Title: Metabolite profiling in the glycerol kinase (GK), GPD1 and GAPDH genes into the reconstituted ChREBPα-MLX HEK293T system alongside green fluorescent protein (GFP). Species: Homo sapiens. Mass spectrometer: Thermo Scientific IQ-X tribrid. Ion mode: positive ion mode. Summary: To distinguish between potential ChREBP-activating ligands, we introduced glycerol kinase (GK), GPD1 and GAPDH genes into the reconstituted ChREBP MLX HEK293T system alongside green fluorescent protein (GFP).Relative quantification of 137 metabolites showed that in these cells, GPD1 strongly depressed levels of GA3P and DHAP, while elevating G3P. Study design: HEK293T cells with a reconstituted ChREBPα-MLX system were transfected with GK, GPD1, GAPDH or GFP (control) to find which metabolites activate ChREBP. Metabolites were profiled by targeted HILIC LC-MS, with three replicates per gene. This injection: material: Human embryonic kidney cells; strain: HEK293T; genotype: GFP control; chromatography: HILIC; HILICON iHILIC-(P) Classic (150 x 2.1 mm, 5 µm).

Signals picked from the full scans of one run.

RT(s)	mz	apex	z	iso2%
150	123.051	1.0e5	-	-
150	298.082	7.4e4	-	-
150	123.049	6.5e4	-	-
150	80.050	5.8e4	-	-
150	301.097	5.2e4	-	-
150	146.034	5.1e4	-	-
150	96.044	5.0e4	-	-
153	271.062	6.9e4	-	-
153	271.058	6.4e4	-	-
156	161.092	5.1e5	1	-
156	327.211	6.5e4	-	-
156	74.524	4.3e4	-	-
156	271.089	4.1e4	-	-
158	233.114	1.3e5	-	-
158	298.117	6.2e4	-	-
159	167.082	1.2e5	-	-
159	148.097	7.3e4	-	-
161	147.077	4.4e5	-	-
161	197.104	1.4e5	-	-
161	130.050	4.0e4	-	-
162	119.082	1.4e5	-	-
164	226.129	5.4e5	-	-
164	98.071	4.7e5	-	-
164	134.027	4.4e5	-	-
164	163.097	3.6e5	1	-
164	191.092	3.0e5	1	-
164	219.134	2.7e5	-	-
164	316.187	2.1e5	1	-
164	204.087	1.7e5	-	-
164	247.058	1.6e5	-	-
164	250.129	1.6e5	-	-
164	100.112	1.4e5	-	-
164	400.245	8.8e4	-	-
164	243.117	8.6e4	-	-
164	110.071	8.3e4	-	-
164	306.264	7.7e4	-	-
164	103.039	7.2e4	-	-
164	438.380	7.0e4	-	-
164	186.076	7.0e4	-	-
164	330.166	5.8e4	-	-
164	313.177	5.8e4	-	-
164	344.164	5.7e4	-	-
164	221.096	4.9e4	-	-
164	127.087	4.9e4	-	-
164	427.220	4.8e4	-	-
164	126.055	4.5e4	-	-
164	173.092	4.1e4	-	-
164	264.145	3.8e4	-	-
164	254.160	3.8e4	-	-
164	369.214	3.6e4	-	-
165	90.055	5.0e5	-	-
165	83.060	4.7e5	-	-
165	178.053	4.2e5	1	-
165	102.128	4.0e5	-	-
165	189.124	3.9e5	-	-
165	174.076	3.8e5	-	-
165	203.103	3.0e5	-	-
165	81.045	2.8e5	-	-
165	202.180	2.7e5	1	-
165	125.071	2.7e5	1	-
165	99.055	2.5e5	-	-
165	231.084	2.5e5	-	-
165	312.192	2.0e5	1	-
165	274.140	1.9e5	-	-
165	226.083	1.8e5	-	-
165	250.051	1.8e5	-	-
165	132.066	1.7e5	-	-
165	226.180	1.7e5	-	-
165	570.224	1.5e5	-	-
165	357.214	1.5e5	-	-
165	247.111	1.4e5	-	-
165	185.092	1.3e5	-	-
165	158.081	1.2e5	-	-
165	460.357	1.2e5	1	-
165	166.098	1.2e5	-	-
165	212.165	9.9e4	-	-
165	176.092	9.8e4	-	-
165	235.119	9.2e4	-	-
165	302.151	7.8e4	-	-
165	120.102	7.8e4	-	-
165	300.156	7.7e4	-	-
165	274.202	7.5e4	-	-
165	244.118	7.2e4	-	-
165	312.096	6.4e4	-	-
165	286.140	6.4e4	-	-
165	205.064	5.6e4	-	-
165	217.082	5.5e4	-	-
165	219.080	5.5e4	-	-
165	272.111	5.2e4	-	-
165	220.064	5.0e4	-	-
165	184.061	4.5e4	-	-
165	397.209	4.2e4	-	-
165	570.458	4.1e4	-	-
165	140.071	3.9e4	-	-
165	289.140	3.7e4	-	-
165	149.024	3.6e4	-	-
167	176.038	3.8e5	-	-
167	247.167	3.1e5	-	-
167	188.092	2.5e5	-	-
167	225.085	2.0e5	-	-
167	241.059	1.7e5	-	-
167	260.161	1.4e5	-	-
167	160.097	1.0e5	-	-
167	467.214	1.0e5	-	-
167	156.102	9.9e4	-	-
167	88.022	9.8e4	-	-
167	182.048	9.3e4	-	-
167	141.066	9.2e4	-	-
167	366.214	8.3e4	-	-
167	296.122	7.8e4	-	-
167	280.056	7.6e4	-	-
167	332.244	7.2e4	-	-
167	236.095	6.9e4	-	-
167	179.064	4.8e4	-	-
167	159.113	3.8e4	-	-
167	84.081	3.6e4	-	-
167	279.134	3.5e4	-	-
168	269.161	9.2e4	-	-
168	227.103	3.6e4	-	-
170	85.076	2.3e5	-	-
170	134.081	9.1e4	-	-
170	470.214	7.7e4	-	-
170	200.184	6.9e4	-	-
170	163.054	5.4e4	-	-
170	362.048	5.2e4	-	-
170	182.056	5.1e4	-	-
170	170.668	4.9e4	-	-
170	468.391	4.1e4	-	-
170	424.364	4.0e4	-	-
170	383.218	3.6e4	-	-
172	396.182	5.7e5	-	-
172	346.145	3.3e5	-	-
172	102.128	3.2e5	1	-
172	196.078	3.0e5	-	-
172	134.060	2.8e5	-	-
172	242.114	2.2e5	-	-
172	324.092	1.7e5	-	-
172	274.055	1.1e5	-	-
172	446.219	1.0e5	-	-
172	195.081	8.3e4	-	-
172	371.316	7.9e4	-	-
172	152.074	7.4e4	-	-
172	169.498	7.1e4	-	-
172	193.108	7.0e4	-	-
172	337.140	6.1e4	-	-
172	264.082	5.9e4	-	-
172	140.082	5.7e4	-	-
172	282.120	5.6e4	-	-
172	290.241	5.4e4	-	-
172	117.102	5.4e4	-	-
172	482.406	5.2e4	-	-
172	248.059	4.9e4	-	-
172	248.170	4.4e4	-	-
172	421.174	3.8e4	-	-
172	219.259	3.6e4	-	-
173	447.215	3.3e5	1	-
173	194.118	2.5e5	-	-
173	250.094	2.3e5	-	-
173	124.076	1.1e5	-	-
173	323.096	5.6e4	-	-
173	551.190	4.3e4	-	-
176	85.076	4.9e5	-	-
176	103.087	4.1e5	-	-
176	119.082	3.0e5	-	-
176	83.060	2.9e5	-	-
176	220.108	2.6e5	-	-
176	126.103	7.9e4	-	-
176	128.082	6.9e4	-	-
176	122.071	6.4e4	-	-
176	144.077	4.3e4	-	-
178	98.071	3.1e5	-	-
178	263.096	1.7e5	1	-
178	149.082	4.3e4	-	-
179	218.068	4.0e4	-	-
181	246.115	7.2e4	-	-
181	272.161	6.5e4	-	-
181	365.208	5.2e4	-	-
182	148.097	1.1e5	-	-
182	139.915	4.6e4	-	-
187	86.060	2.5e5	-	-
187	113.071	6.6e4	-	-
188	107.967	8.0e4	-	-
188	208.134	5.8e4	-	-
191	137.046	2.9e5	1	-
191	258.170	1.6e5	1	-
191	216.123	6.9e4	-	-
193	302.197	3.8e4	-	-
194	321.060	3.9e4	-	-
194	144.139	3.6e4	-	-
196	98.071	3.5e5	-	-
196	85.076	2.2e5	-	-
196	99.055	2.0e5	-	-
196	74.060	8.3e4	-	-
196	133.079	4.6e4	-	-
199	90.055	4.3e5	-	-
199	154.061	4.2e4	-	-
200	206.118	6.2e5	1	-
200	246.182	3.4e5	-	-
200	272.186	2.8e5	-	-
200	304.212	9.8e4	1	-
